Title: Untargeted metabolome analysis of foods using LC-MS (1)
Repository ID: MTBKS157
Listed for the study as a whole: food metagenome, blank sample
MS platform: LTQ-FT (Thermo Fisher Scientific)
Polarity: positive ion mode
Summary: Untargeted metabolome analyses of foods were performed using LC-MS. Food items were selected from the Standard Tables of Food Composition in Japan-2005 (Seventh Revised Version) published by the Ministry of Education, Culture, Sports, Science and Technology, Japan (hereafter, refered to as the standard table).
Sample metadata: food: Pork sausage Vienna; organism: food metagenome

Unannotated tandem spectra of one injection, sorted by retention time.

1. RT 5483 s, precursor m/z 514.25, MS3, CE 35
strong (>30%): 486.249 429.245 428.094
medium (5-30%): 496.432 470.428 409.395 401.274 392.245 391.566 387.323 385.444 372.224 350.261 253.219

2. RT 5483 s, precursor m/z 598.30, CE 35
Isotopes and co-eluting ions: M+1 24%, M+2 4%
strong (>30%): 513.249 512.237 312.196
medium (5-30%): 484.222 427.233 338.168 313.296 286.161 227.125
weak (<5%): 485.248 399.110 390.088 364.239 287.271

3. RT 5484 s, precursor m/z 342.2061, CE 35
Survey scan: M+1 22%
strong (>30%): 257.148 220.177
medium (5-30%): 215.119 134.921
weak (<5%): 324.289 323.284 239.107 229.102 111.976

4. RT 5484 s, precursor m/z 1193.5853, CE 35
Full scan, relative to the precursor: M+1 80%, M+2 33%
strong (>30%): 597.348
medium (5-30%): 1095.896 854.765 596.411 595.359 512.268
weak (<5%): 856.102 658.008 484.477

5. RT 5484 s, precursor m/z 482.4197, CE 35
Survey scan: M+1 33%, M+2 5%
strong (>30%): 424.307 423.334 354.341 339.145 326.215 325.247 322.253 321.320 311.306 297.274 283.146 269.127 255.040 195.168

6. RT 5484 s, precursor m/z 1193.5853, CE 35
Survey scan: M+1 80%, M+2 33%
strong (>30%): 597.250
medium (5-30%): 512.372

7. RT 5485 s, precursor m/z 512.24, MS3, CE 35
strong (>30%): 484.279 427.110 399.304
medium (5-30%): 494.251 409.228 390.225 385.166 383.200 277.268
weak (<5%): 468.355 381.223 371.175 364.209 305.171

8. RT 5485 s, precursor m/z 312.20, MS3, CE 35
strong (>30%): 226.997
medium (5-30%): 164.125
weak (<5%): 111.921

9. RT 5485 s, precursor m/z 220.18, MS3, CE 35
strong (>30%): 112.039 84.002
medium (5-30%): 139.993 86.020
weak (<5%): 134.960 69.947

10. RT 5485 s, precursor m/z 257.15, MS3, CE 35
strong (>30%): 239.148 229.211
medium (5-30%): 227.155 215.106 213.330 211.183 209.096 201.103 189.016 187.283 175.013 172.993 134.963
weak (<5%): 185.197

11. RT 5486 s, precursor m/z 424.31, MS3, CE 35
strong (>30%): 340.049 312.357 297.193 283.415 168.804

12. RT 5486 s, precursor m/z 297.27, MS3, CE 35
strong (>30%): 195.073 111.041
medium (5-30%): 255.294 241.373 227.354 177.172 142.925 139.051 125.278 95.078
